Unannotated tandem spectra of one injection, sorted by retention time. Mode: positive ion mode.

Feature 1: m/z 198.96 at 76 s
120.95 35
122.95 25
135.91 28
138.95 100
138.98 25
140.96 33
156.97 57
158.97 47
174.97 77
176.99 26

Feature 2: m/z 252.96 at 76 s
178.92 65
180.93 41
198.93 42
200.93 32
208.92 26
216.95 53
218.93 27
234.95 100
235.94 32
252.96 39

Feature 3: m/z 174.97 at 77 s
75.92 27
115.97 28
119.01 27
120.94 32
120.95 32
134.95 25
138.95 100
140.96 39
156.96 75
174.98 69

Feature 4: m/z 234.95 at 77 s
64.61 37
174.98 56
191.94 38
198.93 60
200.93 38
200.95 45
208.94 47
214.45 38
231.96 42
234.95 100

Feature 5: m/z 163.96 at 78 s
88.95 39
97.96 41
106.96 70
107.05 36
124.98 39
133.98 100
134.49 48
136.94 38
143.00 41
156.96 38

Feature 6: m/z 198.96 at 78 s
75.01 31
120.95 32
134.94 47
138.95 100
156.96 72
158.97 47
159.97 32
174.97 47
175.97 32
194.92 33

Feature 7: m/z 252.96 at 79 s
79.88 11
163.96 12
176.90 16
198.93 50
201.93 12
208.44 14
216.94 27
221.94 13
234.95 100
249.95 13

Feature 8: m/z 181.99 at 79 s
88.95 33
97.96 32
106.96 59
111.08 30
115.97 53
124.98 53
125.59 44
133.98 100
136.95 31
142.99 65

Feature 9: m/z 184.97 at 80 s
88.95 23
106.96 22
115.97 27
120.96 23
124.97 47
133.98 100
134.48 22
134.94 26
135.97 17
136.95 39

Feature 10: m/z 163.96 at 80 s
106.96 100
115.97 99
116.47 40
125.99 44
133.98 84
134.94 60
134.98 44
137.45 47
142.99 77
147.48 44

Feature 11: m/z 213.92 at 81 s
50.39 48
97.96 48
115.97 100
124.97 79
125.98 37
126.97 37
133.98 87
134.98 41
154.95 34
206.32 39

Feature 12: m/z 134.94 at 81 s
56.33 52
104.95 81
106.96 69
110.97 45
116.47 81
117.73 75
120.94 64
124.98 100
127.07 8
134.94 55

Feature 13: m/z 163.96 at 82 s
49.33 60
88.95 73
97.96 100
106.96 47
115.97 92
116.93 61
124.98 61
125.97 57
133.98 100
142.98 52

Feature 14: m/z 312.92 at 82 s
194.94 48
213.93 42
214.71 47
250.94 49
264.91 56
266.89 46
276.91 100
277.91 58
294.92 79
297.90 44

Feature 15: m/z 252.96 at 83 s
120.95 12
165.90 11
180.92 22
198.93 40
199.92 10
200.93 19
216.94 22
234.95 100
236.94 11
252.96 24

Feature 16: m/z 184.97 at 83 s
88.95 30
97.96 25
106.97 46
107.46 27
108.43 28
124.97 100
125.98 27
133.98 44
142.99 50
163.97 29

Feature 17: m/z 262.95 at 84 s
144.00 20
152.95 22
166.93 27
199.93 35
200.93 27
208.92 24
216.95 43
230.92 26
234.95 100
237.94 21

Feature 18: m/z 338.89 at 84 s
90.14 47
135.00 61
196.37 63
255.43 43
263.87 42
268.90 50
269.93 42
299.91 100
300.89 42
321.20 55

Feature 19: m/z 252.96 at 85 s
174.99 18
180.92 21
198.93 38
199.94 23
216.94 65
218.93 18
230.93 18
234.95 100
236.94 21
252.96 17

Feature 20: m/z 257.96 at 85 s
115.97 56
172.96 50
187.95 70
191.43 51
194.91 81
196.91 54
197.91 66
198.92 100
216.94 92
218.95 67

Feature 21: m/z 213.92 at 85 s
89.45 47
97.96 41
115.97 82
124.98 69
133.98 100
134.48 46
142.98 64
156.98 72
175.36 39
189.04 43

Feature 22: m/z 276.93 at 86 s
116.93 41
134.94 46
194.93 28
198.93 59
212.92 35
216.93 30
232.94 28
234.95 100
244.92 34
252.97 38

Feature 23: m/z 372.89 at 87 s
84.45 51
178.93 52
295.88 60
336.88 94
354.89 66
354.90 100
355.90 55
356.88 84
362.90 53
373.21 60

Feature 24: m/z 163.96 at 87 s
97.97 55
106.96 71
111.96 66
120.94 96
124.97 65
133.98 100
134.94 56
134.98 58
140.16 55
158.97 66

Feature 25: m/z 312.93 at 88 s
111.77 36
211.21 34
237.90 32
243.02 36
258.89 33
259.91 32
260.92 34
276.90 51
276.92 100
294.93 57

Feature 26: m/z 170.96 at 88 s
48.29 44
102.44 44
115.97 79
116.93 100
118.94 43
122.11 43
131.97 42
133.98 65
134.94 67
136.94 37

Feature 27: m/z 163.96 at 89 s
88.95 35
89.95 32
106.96 41
115.96 57
116.47 34
124.97 95
133.98 100
136.97 41
156.97 65
163.96 34

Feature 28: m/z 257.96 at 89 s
141.95 54
156.10 61
190.42 53
200.91 82
216.93 63
218.95 60
226.77 57
234.94 67
234.97 54
252.95 100

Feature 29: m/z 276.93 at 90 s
70.73 41
134.94 71
152.96 40
163.94 41
180.92 37
192.88 48
198.93 100
199.93 38
234.96 41
235.96 40

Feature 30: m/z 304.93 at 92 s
45.32 67
62.97 59
172.63 66
176.90 71
219.95 74
227.87 58
228.89 53
245.90 100
263.91 98
292.91 59

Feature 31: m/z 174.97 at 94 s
52.04 39
95.30 36
106.97 37
122.95 71
134.95 55
138.95 100
140.99 39
155.95 37
156.96 85
174.97 85

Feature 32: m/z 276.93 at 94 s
152.95 94
173.93 57
181.11 59
186.42 65
216.94 67
224.91 64
234.96 100
235.96 57
242.92 64
244.41 60

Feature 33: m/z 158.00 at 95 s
97.96 29
106.96 38
107.46 25
115.97 100
116.93 35
124.98 37
133.98 38
134.94 30
138.95 23
142.98 23

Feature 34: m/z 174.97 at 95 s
54.27 45
98.25 49
108.05 51
115.97 45
122.95 52
134.94 61
134.96 40
138.95 68
156.96 100
174.97 90

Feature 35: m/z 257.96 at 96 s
46.61 37
106.96 47
185.06 32
198.91 100
200.92 45
214.93 35
225.90 36
234.95 55
241.94 40
252.95 36

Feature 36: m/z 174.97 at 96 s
91.59 63
97.97 59
116.94 56
124.97 59
134.94 76
138.95 77
156.97 100
158.96 75
160.95 60
174.97 81

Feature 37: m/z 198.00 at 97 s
53.64 20
68.35 20
115.56 20
140.96 52
156.96 100
157.69 26
158.97 35
174.97 65
176.98 32
197.60 24

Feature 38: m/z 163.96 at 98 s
88.95 50
97.96 55
98.46 49
116.96 52
124.98 51
126.97 49
133.98 54
134.95 100
142.98 55
163.97 50

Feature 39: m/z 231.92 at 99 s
78.85 61
115.97 42
118.92 44
168.93 48
178.41 43
194.93 41
196.64 54
198.93 100
208.93 55
212.92 81

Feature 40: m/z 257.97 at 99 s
92.37 62
98.90 58
152.95 58
188.40 70
194.92 62
198.91 100
200.43 58
216.93 63
234.94 84
238.41 69

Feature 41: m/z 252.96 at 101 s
79.29 15
91.57 13
116.00 14
145.96 15
156.97 20
198.93 59
208.92 27
216.94 48
234.95 100
235.95 30

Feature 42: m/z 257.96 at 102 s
124.97 49
137.99 59
168.92 47
182.94 52
191.93 58
195.91 54
198.92 100
201.93 47
216.92 60
252.95 73

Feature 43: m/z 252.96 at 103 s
97.99 13
117.60 13
146.45 13
166.05 14
198.93 64
216.94 37
234.84 14
234.95 100
236.95 21
252.95 26

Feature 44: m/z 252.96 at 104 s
98.75 22
120.95 21
156.99 22
165.43 23
180.92 31
198.93 93
216.94 100
218.95 32
233.93 21
234.95 88

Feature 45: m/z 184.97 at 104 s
88.95 84
115.97 85
120.96 61
124.98 82
133.98 100
134.94 85
134.98 45
142.98 82
150.97 46
174.97 72

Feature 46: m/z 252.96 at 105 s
63.28 15
73.42 12
95.66 13
186.90 21
198.93 60
203.93 14
216.94 51
234.95 100
235.95 14
252.95 18

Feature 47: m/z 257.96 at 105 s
142.99 37
164.41 39
175.91 40
190.43 55
200.92 55
203.92 44
208.93 39
212.93 43
217.93 35
234.94 100

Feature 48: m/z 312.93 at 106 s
56.33 32
235.07 37
247.38 45
256.87 33
257.90 33
266.91 32
269.91 43
276.91 63
277.92 33
294.91 100

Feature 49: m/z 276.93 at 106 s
93.27 58
133.05 55
172.41 59
180.92 100
193.45 66
198.93 72
199.93 59
217.94 57
234.95 89
242.92 98

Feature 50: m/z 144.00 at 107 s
66.30 38
104.01 48
106.97 51
116.93 56
118.04 41
124.97 100
133.98 31
134.94 86
138.95 33
139.96 64

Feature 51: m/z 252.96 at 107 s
180.92 47
198.92 100
200.94 36
208.93 85
209.93 36
216.94 96
217.94 33
234.95 96
236.95 54
252.96 48

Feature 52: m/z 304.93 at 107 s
147.14 47
172.41 58
205.63 50
207.88 52
229.89 47
235.92 50
238.22 47
245.89 60
247.90 55
263.91 100

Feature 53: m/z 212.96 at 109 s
97.96 100
115.97 41
124.97 92
125.47 32
133.98 95
142.99 59
156.95 33
166.93 36
174.98 37
186.92 29

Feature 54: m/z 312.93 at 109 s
185.95 46
186.90 52
254.41 46
258.90 44
260.73 43
276.91 100
292.90 49
294.91 60
295.94 52
312.93 58

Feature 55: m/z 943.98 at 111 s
99.28 100
510.00 49
539.87 36
676.22 64
715.15 48
750.66 29
872.71 47
910.68 50
937.30 44
943.99 78

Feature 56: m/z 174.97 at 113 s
68.77 32
106.96 28
115.03 31
133.98 28
134.95 39
138.95 58
139.95 31
152.96 31
156.96 100
174.97 88

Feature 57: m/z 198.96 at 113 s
120.95 26
122.95 25
127.24 25
134.94 24
138.96 90
140.96 58
156.96 40
158.97 51
174.98 100
194.97 25

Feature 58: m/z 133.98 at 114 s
67.29 31
97.96 56
106.07 50
107.09 13
107.96 45
115.97 87
116.93 41
117.94 38
120.94 32
133.98 100

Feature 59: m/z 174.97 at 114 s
47.57 35
51.81 41
130.30 36
134.94 52
138.95 81
140.95 43
156.96 100
158.96 43
162.98 40
174.97 81

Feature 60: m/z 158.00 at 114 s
88.96 22
97.96 22
106.97 40
111.96 23
115.97 32
116.47 22
128.59 20
133.98 100
134.95 28
142.99 23

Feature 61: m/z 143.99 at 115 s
58.44 45
82.43 43
106.96 31
116.47 39
116.94 100
116.97 11
124.98 100
133.98 41
134.94 27
140.96 31

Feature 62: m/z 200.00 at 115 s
122.94 35
138.95 100
139.95 85
140.96 81
153.50 37
156.97 34
158.97 74
174.98 70
175.97 49
176.98 51

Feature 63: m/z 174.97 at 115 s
115.97 76
116.93 58
120.95 69
133.99 62
138.95 99
140.96 83
142.98 75
156.96 66
158.96 94
174.97 100

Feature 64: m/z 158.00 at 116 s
87.62 48
88.95 76
89.45 40
97.96 51
98.46 43
104.69 43
106.96 89
115.97 92
124.97 100
133.98 80

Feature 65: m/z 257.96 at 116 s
156.97 55
158.97 51
163.41 55
176.99 50
198.92 54
199.43 49
219.93 55
226.91 50
234.94 100
252.96 81

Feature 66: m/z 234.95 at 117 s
117.47 31
130.12 36
133.42 40
168.92 48
180.92 56
198.93 57
200.94 31
208.92 41
216.95 32
234.95 100

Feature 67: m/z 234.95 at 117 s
125.94 28
150.48 30
168.75 34
180.92 35
185.94 29
198.93 79
208.92 31
216.94 51
232.87 32
234.96 100

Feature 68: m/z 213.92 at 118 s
124.97 100
133.98 89
134.48 42
134.94 41
138.96 57
142.98 38
156.98 41
174.95 37
182.94 38
192.95 36

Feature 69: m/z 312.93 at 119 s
45.65 30
216.94 39
258.90 75
260.89 37
268.90 29
276.91 100
278.41 34
290.91 35
294.92 79
295.82 31

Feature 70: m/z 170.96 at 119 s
57.27 35
97.96 42
115.97 42
116.47 61
116.93 100
133.98 43
134.48 44
134.96 38
142.99 42
160.97 44

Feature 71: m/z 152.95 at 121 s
52.50 35
75.46 51
106.97 49
116.93 16
116.95 36
134.94 100
152.95 43

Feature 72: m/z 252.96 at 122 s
72.60 15
192.27 13
198.93 67
208.93 28
216.94 64
217.93 21
218.93 18
234.95 100
236.95 24
252.96 26

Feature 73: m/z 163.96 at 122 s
51.81 37
106.97 75
115.97 100
124.98 76
133.98 77
134.48 71
134.95 67
136.95 37
142.98 71
144.98 39

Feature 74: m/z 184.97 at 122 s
88.96 43
97.96 74
106.96 44
115.97 30
116.98 41
124.97 100
133.98 64
134.98 40
142.98 44
156.96 30

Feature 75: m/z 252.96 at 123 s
180.92 36
198.93 72
199.93 21
200.93 20
208.93 23
216.94 73
218.93 28
234.95 100
236.94 33
239.93 18

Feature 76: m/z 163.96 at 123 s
74.70 64
97.96 70
115.97 65
116.93 60
124.98 63
131.06 65
133.98 100
142.45 54
143.48 63
152.95 57

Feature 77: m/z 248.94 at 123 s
97.99 39
146.95 57
164.92 49
180.92 45
184.98 51
198.92 39
204.98 43
214.96 51
217.43 41
230.94 100

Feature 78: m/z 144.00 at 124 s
97.15 61
97.96 99
100.96 75
106.97 75
116.93 64
124.98 81
125.48 60
133.98 100
134.94 57
138.95 64

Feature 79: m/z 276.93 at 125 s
136.91 24
138.97 26
152.96 25
198.93 100
198.95 26
209.95 22
217.94 26
221.92 28
234.95 29
259.96 22

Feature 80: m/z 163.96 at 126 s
53.05 45
97.97 48
98.46 49
106.96 43
107.96 48
115.97 46
124.97 100
125.48 54
135.98 52
157.47 49

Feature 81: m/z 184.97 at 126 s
56.72 31
106.96 32
120.97 34
124.98 32
125.48 61
133.98 100
142.99 32
156.97 34
163.96 35
172.97 29

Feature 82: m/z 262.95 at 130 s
182.93 52
188.26 47
193.97 44
196.96 43
198.93 75
201.90 52
208.43 50
216.94 50
228.89 48
244.94 100

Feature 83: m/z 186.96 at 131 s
81.15 63
98.46 100
107.96 60
115.97 73
119.94 56
133.98 55
140.96 63
142.95 55
142.98 56
156.96 53

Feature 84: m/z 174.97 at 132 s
98.46 38
115.97 27
120.94 30
122.95 34
124.97 38
138.95 47
140.96 37
156.96 100
158.96 37
174.97 45

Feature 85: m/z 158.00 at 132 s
97.96 39
107.00 36
115.97 100
116.93 88
124.97 61
125.98 60
133.98 37
134.94 57
134.98 36
142.99 36

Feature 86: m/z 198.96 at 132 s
57.61 22
120.95 25
127.94 24
134.94 37
138.95 42
138.98 30
148.65 25
156.96 100
160.94 23
174.97 58

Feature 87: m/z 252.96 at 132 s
49.16 21
150.45 19
157.92 17
195.90 22
198.93 52
208.43 20
216.94 42
234.95 100
235.95 29
252.96 22

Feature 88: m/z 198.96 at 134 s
120.95 44
135.09 31
138.96 84
139.95 51
140.95 65
152.95 32
156.96 100
158.97 68
174.97 51
176.98 54

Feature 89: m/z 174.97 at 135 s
97.96 20
114.60 19
120.94 39
120.95 41
122.95 33
134.94 27
138.95 35
156.96 100
158.97 26
174.97 76

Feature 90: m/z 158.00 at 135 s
46.43 39
88.95 54
97.96 93
106.97 46
108.96 39
116.93 49
124.98 76
125.97 39
133.98 100
142.99 81

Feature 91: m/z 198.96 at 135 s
120.95 44
130.45 28
138.95 41
140.96 50
143.97 35
156.96 77
158.96 29
158.97 63
174.97 100
176.98 47

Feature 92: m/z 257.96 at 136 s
161.98 89
163.92 65
180.91 58
183.92 50
194.91 58
198.93 90
216.94 100
234.95 88
254.96 96
254.98 64

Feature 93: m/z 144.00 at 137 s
97.97 45
97.99 38
106.96 38
115.97 39
116.93 47
117.93 38
133.98 100
134.94 26
135.66 27
138.13 22

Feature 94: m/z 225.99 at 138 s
116.99 40
138.97 41
146.96 45
156.98 100
162.93 42
164.92 61
165.92 42
166.96 44
174.98 42
185.45 58

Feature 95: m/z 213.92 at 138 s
115.97 56
116.97 39
125.99 40
133.98 100
134.94 52
138.95 40
156.97 45
172.98 40
176.36 45
194.91 41

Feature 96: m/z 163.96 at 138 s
97.96 49
107.97 27
124.98 100
133.98 42
134.94 25
134.98 24
136.96 33
144.43 25
154.95 25
157.01 24

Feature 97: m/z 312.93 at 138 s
212.91 54
218.88 57
258.90 65
259.89 67
260.92 78
276.91 50
285.88 50
290.89 50
294.92 100
294.95 54

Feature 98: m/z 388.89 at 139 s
224.89 54
262.92 62
276.41 51
299.90 71
310.89 54
314.86 54
323.87 49
335.88 51
354.89 100
354.98 58

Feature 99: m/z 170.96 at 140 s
52.19 30
97.96 37
102.97 43
106.97 73
116.93 68
124.98 40
133.98 32
134.94 100
136.94 27
163.95 34

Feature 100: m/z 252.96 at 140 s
180.92 38
198.93 100
199.92 18
208.93 23
216.93 45
217.93 23
218.92 18
230.93 35
234.95 92
252.95 24

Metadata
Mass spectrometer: maXis
Run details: run type: blank
Study: ICBG Stuffs Upload
Keywords: proteomics
Repository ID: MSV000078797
